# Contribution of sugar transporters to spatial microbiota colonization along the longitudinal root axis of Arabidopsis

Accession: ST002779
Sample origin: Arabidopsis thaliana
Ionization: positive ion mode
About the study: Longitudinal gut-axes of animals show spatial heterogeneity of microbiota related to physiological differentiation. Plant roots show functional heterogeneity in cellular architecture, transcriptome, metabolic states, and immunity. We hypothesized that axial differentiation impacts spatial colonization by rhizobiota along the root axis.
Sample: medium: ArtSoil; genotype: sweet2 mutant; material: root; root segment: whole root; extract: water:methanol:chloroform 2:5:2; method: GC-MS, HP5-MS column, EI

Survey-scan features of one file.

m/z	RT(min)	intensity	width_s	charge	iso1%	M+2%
327.2	15.63	4.6e3	2	-	-	-
82.1	15.63	4.0e3	2	-	-	-
125.1	15.63	4.0e3	2	-	-	-
68.0	15.63	3.7e3	2	-	-	-
107.0	15.63	3.7e3	2	-	-	-
87.0	15.63	3.5e3	2	-	-	-
86.0	15.63	3.5e3	2	-	-	-
123.1	15.63	3.4e3	2	-	-	-
113.0	15.63	3.0e3	2	-	-	-
139.0	15.63	2.9e3	2	-	-	-
209.1	15.63	2.4e3	2	-	-	-
168.1	15.63	2.2e3	2	-	-	-
142.0	15.63	2.1e3	3	-	-	-
106.0	15.63	1.9e3	3	-	-	-
171.0	15.63	1.4e4	2	-	-	-
229.1	15.63	1.4e4	1	-	-	-
72.1	15.63	1.2e4	2	-	-	-
257.1	15.63	1.2e4	2	1	28	16
105.0	15.63	1.1e4	2	-	-	-
61.0	15.63	1.1e4	2	1	9	7
84.1	15.63	1.1e4	2	-	-	-
71.1	15.63	1.0e4	2	-	-	-
299.2	15.63	9.2e3	2	1	28	8
85.1	15.63	8.3e3	2	-	-	-
188.1	15.63	7.0e3	2	-	-	-
173.0	15.63	6.8e3	2	-	-	-
70.1	15.63	6.7e3	2	-	-	-
213.1	15.63	6.4e3	2	1	18	-
135.1	15.63	5.8e3	2	1	17	24
195.1	15.63	5.0e3	2	-	-	-
121.1	15.63	4.3e3	2	-	-	-
174.1	15.63	4.3e3	2	-	-	-
230.1	15.63	4.1e3	1	-	-	-
154.1	15.63	4.1e3	2	-	-	-
91.0	15.63	3.7e3	2	-	-	-
255.1	15.63	3.6e3	2	1	27	-
216.1	15.63	3.6e3	3	-	-	-
182.1	15.63	3.5e3	1	-	-	-
172.0	15.63	3.4e3	2	-	-	-
311.2	15.63	3.2e3	2	-	-	-
338.2	15.63	2.5e3	2	-	-	-
110.1	15.63	2.3e3	2	-	-	-
155.0	15.63	2.2e3	2	-	-	-
167.0	15.63	2.2e3	1	-	-	-
141.0	15.63	1.9e3	2	-	-	-
153.0	15.64	2.2e3	2	-	-	-
169.0	15.64	1.9e3	2	-	-	-
361.1	15.64	1.8e3	2	-	-	-
282.1	15.70	2.1e3	2	-	-	-
333.1	15.70	6.6e3	2	1	29	18
305.1	15.70	5.4e3	2	1	32	29
205.1	15.70	4.5e3	4	-	-	-
292.1	15.71	6.0e3	2	1	32	17
319.1	15.71	4.3e3	4	-	-	-
218.0	15.71	2.5e3	4	-	-	-
320.1	15.71	1.8e3	4	-	-	-
201.1	15.73	2.6e3	2	-	-	-
206.0	15.73	3.8e3	2	-	-	-
204.1	15.74	1.4e4	2	-	-	-
234.0	15.74	8.1e3	2	1	18	-
264.0	15.74	4.5e3	2	1	25	10
220.1	15.74	3.6e3	2	-	-	-
146.1	15.75	2.5e3	2	-	-	-
116.0	15.79	1.9e3	2	-	-	-
143.0	15.79	3.6e3	2	-	-	-
144.0	15.79	3.3e3	2	-	-	-
232.0	15.79	2.3e3	2	-	-	-
305.1	15.79	1.9e3	2	-	-	-
366.1	15.79	2.1e3	2	1	32	-
218.0	15.80	2.7e3	2	-	-	-
289.1	15.87	2.0e3	2	1	32	-
221.0	15.88	7.8e3	2	1	19	14
156.0	15.88	5.4e3	2	-	-	-
155.0	15.88	2.6e3	2	-	-	-
339.1	15.88	2.5e3	2	1	33	-
128.0	15.88	2.3e3	3	-	-	-
354.1	15.88	4.7e3	1	1	31	17
333.1	15.92	4.2e3	2	1	31	20
292.1	15.92	1.7e3	2	-	-	-
175.0	15.93	1.8e3	4	-	-	-
101.0	15.94	4.3e3	3	-	-	-
174.0	15.94	2.1e3	3	-	-	-
74.0	15.94	6.6e3	3	-	-	-
243.1	15.94	5.9e3	2	-	-	-
374.2	15.94	5.1e3	3	1	38	18
115.0	15.94	2.6e3	5	-	-	-
100.0	15.94	1.1e4	3	-	-	-
129.0	15.94	3.9e3	4	-	-	-
116.0	15.94	3.2e3	3	-	-	-
172.0	15.94	2.3e3	3	-	-	-
186.0	15.94	1.8e3	2	-	-	-
359.1	15.95	6.5e3	2	1	35	19
188.0	15.95	3.2e3	3	-	-	-
244.0	15.95	2.3e3	2	-	-	-
102.0	15.95	2.1e3	3	-	-	-
171.0	15.95	3.7e3	3	-	-	-
173.0	15.95	3.6e3	2	-	-	-
72.0	15.95	2.6e3	4	-	-	-
99.0	15.95	2.1e3	3	-	-	-
159.0	16.00	6.5e3	2	1	21	10
